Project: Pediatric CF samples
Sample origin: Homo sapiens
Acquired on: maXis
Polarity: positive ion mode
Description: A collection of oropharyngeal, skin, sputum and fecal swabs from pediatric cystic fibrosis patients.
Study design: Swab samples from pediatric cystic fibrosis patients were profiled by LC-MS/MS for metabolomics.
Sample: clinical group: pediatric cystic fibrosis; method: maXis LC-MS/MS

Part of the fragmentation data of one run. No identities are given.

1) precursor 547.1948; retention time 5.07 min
209.075   4.7
233.078   24.8
261.109   4.3
293.165   4.5
307.154   4.2
337.105   100.0
338.103   12.1
453.168   4.1

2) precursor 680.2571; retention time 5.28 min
337.103   53.5
338.105   12.2
351.214   5.6
365.135   100.0
366.138   23.7

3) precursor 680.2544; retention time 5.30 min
337.106   45.8
338.107   6.8
351.211   8.3
365.134   100.0
366.139   20.4

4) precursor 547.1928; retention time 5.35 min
233.077   15.5
337.102   100.0
338.106   19.1

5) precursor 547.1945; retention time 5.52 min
233.077   11.1
261.111   6.7
273.230   4.5
337.103   100.0
338.105   32.0
371.717   4.0

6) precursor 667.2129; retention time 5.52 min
227.143   5.2
333.191   5.0
337.103   74.8
338.105   12.3
353.098   100.0
354.105   26.4
355.104   6.2
365.137   5.5

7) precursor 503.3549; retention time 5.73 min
115.079   11.4
149.132   8.5
175.116   8.8
214.919   7.8
233.197   9.1
245.065   7.7
261.106   20.5
275.061   8.1
278.187   10.1
304.963   7.8
315.111   8.0
321.011   10.8
394.940   8.3
403.211   10.9
417.277   8.0
419.276   8.1
447.281   7.9
503.354   100.0

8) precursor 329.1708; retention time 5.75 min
91.058   10.7
105.033   77.1
105.053   8.3
125.062   10.4
149.061   100.0
150.063   10.3
169.053   6.9
200.156   7.9
211.059   7.2
231.107   15.7
233.060   8.7
234.153   7.0
243.205   7.4
259.159   7.2
282.197   9.2
287.122   8.7
325.173   7.8
327.248   9.9

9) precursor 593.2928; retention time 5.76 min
105.036   4.9
131.085   4.7
213.112   7.3
235.072   5.0
277.130   8.0
277.175   100.0
278.182   25.3
305.167   5.5
337.101   42.5
339.123   6.0
365.132   12.1
396.195   5.1
399.156   5.0
401.219   7.5
456.075   5.1
591.314   6.1
591.347   8.5
591.409   38.8

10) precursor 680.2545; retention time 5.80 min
337.104   48.5
338.109   10.4
365.135   100.0
366.139   24.6

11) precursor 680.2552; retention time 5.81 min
337.103   48.2
338.108   9.4
365.135   100.0
366.139   21.7

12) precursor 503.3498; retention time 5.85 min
139.114   11.7
190.093   9.8
202.126   14.1
228.959   9.1
249.128   9.2
255.056   9.4
263.211   11.8
265.140   11.1
273.020   10.3
285.102   10.4
286.037   10.0
313.114   10.0
334.190   10.3
337.098   13.9
339.196   9.6
501.238   10.2
501.331   26.7
503.356   100.0

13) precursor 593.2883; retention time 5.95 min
223.071   44.7
224.083   20.2
227.129   22.0
249.090   26.5
277.181   18.7
329.113   25.6
337.104   56.3
365.134   32.9
397.191   19.9
398.185   48.5
399.156   21.1
399.194   26.9
400.158   20.3
401.170   19.2
557.280   19.9
575.275   100.0
576.282   30.2
591.403   18.9

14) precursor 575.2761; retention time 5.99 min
125.099   8.2
207.141   8.6
233.078   11.1
245.144   6.8
261.109   73.3
262.109   7.2
293.209   6.8
335.187   6.5
337.103   100.0
337.212   6.5
338.112   21.3
349.188   10.9
365.132   78.2
366.141   13.8
387.184   7.4
397.301   9.9
469.082   7.5
573.317   7.4

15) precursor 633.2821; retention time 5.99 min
89.061   9.4
102.092   11.6
177.110   9.9
195.103   9.8
207.098   10.3
225.092   10.6
321.172   16.6
337.106   48.3
365.138   17.1
366.136   10.5
396.073   10.4
399.024   11.0
416.147   9.5
475.103   9.4
518.908   13.4
559.117   9.6
631.280   10.1
633.281   100.0

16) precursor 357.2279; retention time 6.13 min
97.064   8.8
105.033   100.0
121.102   9.0
149.061   8.1
150.976   8.7
151.111   10.7
153.005   9.0
163.074   50.7
172.041   10.0
196.101   7.1
209.135   7.2
234.221   7.6
249.119   8.1
294.088   7.2
331.182   9.0
337.227   13.2
355.233   7.7
355.286   9.5

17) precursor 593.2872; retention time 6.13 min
107.048   20.5
151.075   15.3
157.063   18.1
189.091   25.4
203.099   13.8
205.044   17.4
219.097   13.5
227.133   13.1
261.108   11.3
263.090   14.8
277.176   17.2
279.155   29.1
295.131   11.3
332.112   12.5
337.104   100.0
338.106   27.8
365.134   40.3
512.278   14.5

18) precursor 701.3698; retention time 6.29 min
80.948   4.0
151.109   3.6
156.150   4.0
163.077   13.3
195.104   4.2
207.210   4.1
275.159   4.1
287.119   4.4
337.107   5.9
339.247   3.8
365.156   3.7
389.229   4.1
421.216   4.1
457.214   3.8
492.191   3.8
539.316   6.0
683.320   3.9
701.370   100.0

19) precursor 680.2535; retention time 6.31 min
245.222   4.4
337.102   52.0
338.108   8.2
365.135   100.0
366.138   27.2

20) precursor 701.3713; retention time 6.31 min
141.125   9.2
163.076   14.5
171.097   9.4
184.970   9.2
195.061   9.8
221.090   10.9
278.892   9.4
337.105   18.0
337.268   11.4
339.261   9.1
357.210   9.7
389.234   12.3
402.211   9.3
421.126   12.1
451.080   9.0
472.093   10.2
574.920   9.0
701.370   100.0

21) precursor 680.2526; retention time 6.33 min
337.104   53.1
338.104   11.9
365.134   100.0
366.137   25.5

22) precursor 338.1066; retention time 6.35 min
77.038   10.4
105.034   100.0
123.007   11.9
149.057   18.0
149.084   9.2
151.066   9.5
168.973   16.1
177.089   10.7
182.989   12.3
201.002   12.7
206.005   15.5
215.023   18.7
216.028   15.4
219.014   26.9
229.997   12.8
233.031   17.8
261.154   10.2
338.107   24.0

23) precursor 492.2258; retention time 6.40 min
105.033   9.7
149.060   19.8
334.095   100.0
335.098   11.1
371.079   6.0
475.105   12.3

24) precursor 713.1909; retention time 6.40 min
215.022   6.7
285.068   5.0
337.105   15.7
338.103   4.6
371.083   7.4
399.074   100.0
400.075   28.3
401.079   5.2
417.084   59.2
418.086   12.6
419.094   4.9

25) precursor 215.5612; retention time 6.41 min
95.088   4.1
105.035   98.8
106.040   5.9
128.036   5.4
147.981   10.5
160.989   43.2
162.000   4.1
164.992   4.1
169.004   4.1
171.096   5.2
178.999   59.5
180.054   5.4
183.983   5.6
184.006   12.2
185.054   4.3
197.009   100.0
198.012   5.9
202.016   14.7

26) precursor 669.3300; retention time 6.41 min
278.145   7.0
290.141   4.1
337.105   17.9
338.102   6.6
353.077   76.1
354.079   19.3
355.071   7.8
355.219   13.1
355.287   5.4
356.218   5.9
359.169   6.7
371.208   5.0
373.225   100.0
374.230   14.4
391.236   47.2
392.240   6.3
669.333   37.3

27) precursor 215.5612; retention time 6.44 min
77.037   6.7
97.066   6.3
105.034   100.0
105.083   4.2
107.025   5.4
147.990   4.7
160.990   29.5
165.993   9.3
175.029   4.7
178.112   4.2
179.002   33.9
184.001   19.6
197.010   63.3
199.016   6.3
202.014   17.7

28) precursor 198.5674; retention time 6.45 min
95.019   8.6
101.025   7.0
103.019   8.1
105.033   100.0
106.028   8.1
107.038   11.3
115.007   9.3
119.035   26.4
121.034   7.9
134.998   8.8
147.988   12.8
163.024   34.7
164.022   7.1
174.023   12.7
181.034   66.0
182.035   15.0
188.028   9.7

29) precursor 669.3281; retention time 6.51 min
247.086   13.3
261.104   10.4
337.105   21.8
339.252   9.6
349.193   8.3
351.224   8.1
353.078   39.9
354.084   10.1
355.212   29.0
359.210   8.2
371.205   15.4
373.225   100.0
374.229   10.4
389.217   7.5
391.234   73.0
392.236   12.0
539.199   9.3
669.334   11.6

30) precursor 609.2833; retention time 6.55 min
133.075   8.4
223.077   9.7
237.092   12.3
251.147   7.9
255.102   8.6
279.138   10.4
281.152   18.7
295.133   22.0
297.165   8.8
337.104   100.0
338.114   19.9
342.184   9.0
365.139   7.8
383.186   14.3
391.226   10.9
417.169   7.8
573.258   21.0
607.372   11.2

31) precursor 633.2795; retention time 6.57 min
149.062   1.2
261.185   1.6
293.156   1.3
294.172   1.3
319.217   1.5
320.138   17.0
321.140   5.2
337.101   7.4
337.251   1.3
365.138   2.0
392.254   1.5
433.017   1.2
589.708   1.2
612.751   1.5
615.265   5.3
630.274   1.9
631.257   2.6
633.281   100.0

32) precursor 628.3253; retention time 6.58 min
107.051   15.1
133.064   20.1
187.113   23.5
223.075   30.9
226.100   16.2
279.102   13.0
279.137   48.5
281.114   22.8
305.154   23.9
397.174   13.1
398.185   25.2
399.157   31.4
400.168   17.6
401.173   18.1
557.263   25.4
575.280   100.0
576.281   47.2
577.279   13.0

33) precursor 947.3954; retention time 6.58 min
633.280   100.0
634.283   39.6
635.288   10.6

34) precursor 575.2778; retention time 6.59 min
103.050   9.9
187.111   20.1
224.081   8.4
239.111   10.2
261.110   64.8
262.118   9.1
337.104   100.0
337.232   10.7
338.109   23.0
343.134   9.0
365.133   83.8
366.131   10.1
398.202   13.9
517.233   10.0
557.260   19.7
559.291   17.7
573.335   9.7
575.273   21.3

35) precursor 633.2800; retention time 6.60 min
195.096   0.9
249.083   1.0
279.132   0.9
316.120   1.0
317.212   1.6
320.138   14.7
321.144   2.0
322.150   0.9
337.104   5.9
338.152   2.6
365.134   2.1
402.167   1.0
577.280   1.7
594.243   1.0
615.273   5.6
616.286   1.0
631.265   1.5
633.281   100.0

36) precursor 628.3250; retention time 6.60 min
107.049   19.7
147.081   12.9
187.111   15.7
223.074   38.5
224.082   16.6
237.093   16.5
239.072   29.8
279.135   50.7
280.145   14.9
305.149   30.0
371.156   13.1
398.186   22.2
399.162   20.1
400.163   19.6
401.173   18.4
557.268   22.8
575.277   100.0
576.280   35.4

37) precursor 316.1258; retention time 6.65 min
105.033   100.0
122.104   5.9
149.059   55.6
150.065   16.0

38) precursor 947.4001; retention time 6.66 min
193.126   6.0
195.098   6.4
224.099   5.9
233.071   5.6
304.070   6.4
337.113   11.3
387.994   5.8
389.241   5.6
481.190   5.5
508.772   5.6
631.267   65.9
632.263   12.7
633.283   100.0
634.291   45.9
635.288   14.1
906.932   5.8
944.022   8.3
945.397   17.2

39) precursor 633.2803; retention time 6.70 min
155.070   4.3
206.121   5.0
279.129   4.2
291.192   4.4
317.203   4.9
318.119   9.8
319.222   5.0
320.134   5.0
321.146   7.1
321.204   7.6
337.101   11.9
337.229   4.3
338.108   4.9
365.133   18.0
481.289   4.2
631.266   100.0
631.445   4.4
633.275   63.7

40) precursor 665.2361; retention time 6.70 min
335.211   4.9
337.102   91.3
338.105   14.3
351.076   5.9
351.119   100.0
352.121   35.9
353.070   5.0
353.122   6.4
365.132   5.1
663.417   4.3

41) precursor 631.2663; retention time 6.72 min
104.108   6.0
145.061   4.9
165.094   4.5
189.123   4.7
301.214   4.6
305.150   10.1
318.122   4.7
319.226   7.9
320.141   11.3
337.101   15.4
338.104   4.3
351.123   4.9
355.233   4.8
390.038   4.2
575.270   5.6
629.394   4.4
629.427   5.1
631.268   100.0

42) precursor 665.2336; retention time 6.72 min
337.102   98.0
338.107   12.5
345.176   6.4
351.120   100.0
352.125   20.9
365.130   5.6
662.345   5.0
663.314   4.4
663.413   4.1

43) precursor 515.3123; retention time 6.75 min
104.108   29.9
146.981   6.6
149.060   15.1
313.272   6.6
459.247   100.0
478.331   6.0
479.328   4.3
485.780   4.6

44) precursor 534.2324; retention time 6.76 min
105.032   10.9
149.059   100.0
150.064   11.1
193.084   11.0

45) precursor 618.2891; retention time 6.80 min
89.061   5.1
104.109   3.7
120.947   3.6
133.087   5.8
147.116   3.4
165.098   3.6
185.084   3.2
246.152   4.5
247.208   4.5
291.234   5.3
319.226   8.0
327.198   3.1
337.103   16.5
349.197   3.9
389.130   3.4
411.319   3.3
423.248   3.4
618.289   100.0

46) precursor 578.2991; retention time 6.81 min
107.048   12.8
133.087   15.0
177.112   12.5
184.075   15.0
211.072   10.3
261.105   23.8
262.124   11.0
267.162   10.6
277.116   17.1
279.140   10.3
337.103   100.0
338.106   36.0
365.133   53.7
366.142   13.7
385.180   12.7
557.259   13.3
559.283   95.7
560.288   32.6

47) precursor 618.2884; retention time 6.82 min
133.090   13.5
147.079   7.3
166.086   6.3
177.114   10.5
247.204   10.9
291.228   10.7
299.156   6.1
337.106   88.5
338.120   6.7
365.130   9.9
373.319   6.4
375.193   6.3
427.051   6.8
518.322   11.2
569.306   6.2
615.271   10.5
616.279   12.6
618.292   100.0

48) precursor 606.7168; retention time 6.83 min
89.060   22.9
121.064   11.3
133.085   28.1
175.094   17.8
177.114   34.8
210.124   10.7
219.122   9.3
221.137   22.7
291.228   20.3
309.190   13.1
337.102   100.0
338.108   13.2
365.132   14.5
451.225   13.9
495.257   13.8
557.276   9.9
575.283   12.0
591.269   9.3

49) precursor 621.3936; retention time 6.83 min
133.085   15.6
165.089   4.2
177.110   17.4
247.206   5.2
283.170   7.5
327.199   4.6
337.105   100.0
338.108   26.0
451.224   5.2
495.251   4.2
618.288   14.1
619.302   6.8
619.374   6.4

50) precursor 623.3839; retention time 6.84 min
89.059   6.3
133.085   19.9
144.078   4.2
175.096   5.1
177.113   8.9
188.104   4.3
210.123   4.9
247.205   7.3
291.227   9.8
311.205   5.1
337.105   100.0
338.105   18.2
407.195   4.3
507.277   5.4
539.277   4.0

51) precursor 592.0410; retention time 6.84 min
133.069   18.2
133.085   78.5
175.094   15.1
177.114   51.8
178.114   22.1
221.141   31.9
225.087   14.7
239.148   15.2
247.204   48.0
273.215   17.5
291.224   25.3
337.103   44.5
338.105   17.1
407.207   17.9
408.214   13.8
451.228   27.3
559.281   100.0
560.283   18.6

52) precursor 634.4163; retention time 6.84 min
133.084   19.4
149.096   11.2
154.087   17.2
166.090   12.1
177.112   37.5
221.139   12.2
247.204   10.4
287.140   11.4
291.225   32.2
319.224   56.7
337.104   100.0
338.106   14.7
365.138   21.8
366.139   15.0
454.349   73.3
455.356   25.4
631.256   18.1
632.278   18.5

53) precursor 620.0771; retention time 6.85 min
133.086   13.8
166.092   6.7
177.112   11.7
219.121   5.4
247.203   10.0
248.212   4.1
291.233   10.7
292.233   4.7
308.228   4.1
337.103   100.0
338.105   12.8
339.111   5.7
365.138   5.7
366.131   6.0
495.262   5.4
617.286   31.8
617.356   5.2
618.281   11.1

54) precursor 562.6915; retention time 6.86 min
121.064   32.9
133.085   100.0
144.080   20.9
166.092   25.7
167.103   14.0
177.111   49.5
188.106   12.6
193.116   17.1
199.127   17.7
221.139   15.3
247.206   40.6
283.174   24.7
291.231   52.2
337.102   51.2
363.189   13.5
451.231   20.1
452.242   15.1
525.280   18.7

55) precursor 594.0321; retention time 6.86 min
121.066   25.6
133.085   100.0
177.109   41.0
247.206   34.7
279.132   22.2
283.173   23.7
291.232   42.7
337.102   80.1
338.110   21.9
339.107   26.2
451.232   38.8
495.249   30.0
559.283   89.8
560.287   41.8
561.274   22.2
575.280   54.2
577.292   38.0
591.406   21.8

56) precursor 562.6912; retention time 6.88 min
89.060   50.8
121.064   35.2
133.084   100.0
134.090   20.1
165.091   32.4
177.113   89.3
210.123   17.9
221.135   20.7
247.205   40.6
248.209   20.0
261.105   20.6
283.174   23.3
291.231   77.6
309.192   19.7
363.179   19.4
407.201   33.7
451.227   43.7
495.258   44.2

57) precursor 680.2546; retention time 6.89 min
337.103   100.0
338.107   20.8
365.134   72.8
366.137   17.8

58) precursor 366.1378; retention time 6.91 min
105.033   18.5
106.038   15.9
157.048   13.8
158.101   17.4
175.141   13.5
203.063   13.7
203.147   13.8
211.086   15.5
224.038   16.3
225.137   14.0
228.055   17.9
233.101   15.9
243.098   15.2
277.186   15.4
290.045   19.5
296.181   14.3
337.265   13.5
366.137   100.0

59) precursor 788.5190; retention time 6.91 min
89.060   22.1
133.085   93.5
134.091   13.3
175.095   24.3
177.111   45.5
184.073   25.6
209.118   15.2
221.138   17.8
232.129   16.2
247.205   23.4
273.225   13.2
291.227   71.9
330.729   16.1
335.250   12.9
445.235   15.5
779.998   18.7
780.521   24.3
788.514   100.0

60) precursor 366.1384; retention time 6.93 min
100.990   56.8
105.033   43.8
105.049   51.7
109.098   51.1
143.052   48.3
149.130   64.8
156.089   47.1
190.033   43.8
193.051   47.7
197.131   43.2
243.101   100.0
245.069   54.5
289.072   63.1
297.908   55.7
300.120   75.0
308.146   55.1
310.175   58.0
329.213   42.0
